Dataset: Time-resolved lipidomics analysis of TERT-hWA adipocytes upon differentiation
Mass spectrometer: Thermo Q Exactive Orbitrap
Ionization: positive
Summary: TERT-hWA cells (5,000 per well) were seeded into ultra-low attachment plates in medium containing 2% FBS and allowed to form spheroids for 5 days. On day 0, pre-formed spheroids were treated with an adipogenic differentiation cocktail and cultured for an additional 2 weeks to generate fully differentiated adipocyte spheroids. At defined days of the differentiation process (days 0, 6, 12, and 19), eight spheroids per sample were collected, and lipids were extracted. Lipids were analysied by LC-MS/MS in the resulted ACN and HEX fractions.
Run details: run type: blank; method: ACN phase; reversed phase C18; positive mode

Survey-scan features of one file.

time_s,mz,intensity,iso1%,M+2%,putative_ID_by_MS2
1697,300.202,1.6e5,-,-,
1699,545.340,4.1e5,-,-,
1699,570.459,3.2e5,-,-,C29H64NO9+
1699,464.374,2.3e5,-,-,
1702,318.191,2.0e5,-,-,
1707,398.888,1.7e5,-,-,
1707,281.165,1.4e5,-,-,
1710,289.274,2.7e5,21,-,
1713,271.146,4.3e5,-,-,
1713,380.338,2.6e5,-,-,
1715,280.163,1.3e6,-,-,
1721,614.485,2.2e5,-,-,
1731,283.264,4.5e5,-,-,C18H35O2+
1739,526.432,4.3e5,-,-,C27H60NO8+
1739,363.172,2.0e5,-,-,
1742,424.364,3.4e5,-,-,
1760,439.383,1.6e5,-,-,
1763,273.185,3.5e5,-,-,
1771,286.959,1.5e6,-,-,
1771,259.191,5.2e5,-,-,
1779,341.158,1.6e5,-,-,
1779,334.186,1.5e5,-,-,
1787,350.327,4.1e5,-,-,C19H44NO4+
1787,283.152,1.5e5,-,-,
1789,330.009,2.9e5,-,-,
1789,330.220,2.5e5,-,-,
1803,291.253,2.2e5,-,-,
1805,384.208,1.5e5,-,-,
1808,554.463,3.2e5,-,-,
1808,264.254,2.3e5,-,-,
1816,466.876,1.6e5,-,-,
1821,314.196,1.5e5,-,-,
1826,327.142,1.9e5,-,-,
1829,271.116,2.1e5,-,-,
1832,255.232,1.8e5,-,-,
1834,556.443,2.4e5,32,-,
1850,399.230,2.9e5,-,-,
1850,412.854,1.7e5,-,-,
1864,299.147,1.7e5,-,-,
1864,284.994,1.6e5,-,-,
1866,482.406,5.3e5,-,-,C25H56NO7+
1874,308.280,3.5e5,-,-,
1877,331.002,8.6e5,-,-,
1877,512.417,3.0e5,-,-,
1877,342.869,2.1e5,-,-,
1880,600.469,1.6e5,-,-,
1882,480.841,1.5e5,-,-,
1888,369.888,1.5e5,-,-,
1888,251.126,1.4e5,-,-,
1896,553.460,8.2e5,-,-,
1896,306.944,1.5e5,-,-,
1896,429.262,1.4e5,-,-,
1898,441.298,3.2e5,-,-,C26H42NaO4+
1901,437.876,1.7e5,-,-,
1901,339.142,1.4e5,-,-,
1906,284.910,3.1e5,-,-,
1906,281.174,1.7e5,-,-,
1909,302.145,4.3e5,-,-,
1909,478.845,2.2e5,-,-,
1912,410.857,2.6e5,-,-,
1914,306.301,2.6e5,-,-,
1914,349.060,1.6e5,-,-,
1917,309.204,2.5e5,-,-,
1920,505.864,1.4e5,-,-,
1922,414.270,1.2e6,17,-,
1922,393.298,3.4e5,31,-,
1922,269.136,2.2e5,-,-,
1922,567.322,1.5e5,-,-,
1925,267.172,3.9e5,-,-,
1927,350.987,2.3e5,-,-,
1927,265.217,1.8e5,-,-,
1930,391.108,1.4e5,-,-,
1933,383.205,7.1e5,-,-,
1933,468.390,3.3e5,-,-,
1933,425.215,2.1e5,-,-,
1938,272.942,3.8e5,-,-,
1938,311.147,2.0e5,-,-,
1938,385.184,1.4e5,-,-,
1941,413.267,4.4e6,-,-,
1941,335.126,1.2e6,23,-,
1941,267.121,1.9e5,-,-,
1941,313.162,1.7e5,-,-,
1943,285.131,1.7e5,-,-,
1951,301.141,2.4e6,-,-,
1951,340.929,5.6e5,-,-,
1951,262.051,1.6e5,-,-,
1954,420.886,9.3e5,6,33,
1954,352.898,8.6e5,-,-,
1954,488.873,8.0e5,-,-,
1954,556.861,6.6e5,-,-,
1954,624.848,5.5e5,-,-,
1954,408.917,4.3e5,18,-,
1954,476.905,3.5e5,21,-,
1954,447.905,3.5e5,-,-,
1954,379.917,3.5e5,-,-,
1954,326.379,3.3e5,21,-,
1954,515.893,3.0e5,-,-,
1954,354.895,2.9e5,-,-,
1954,544.892,2.6e5,25,-,
1954,490.870,2.5e5,-,-,
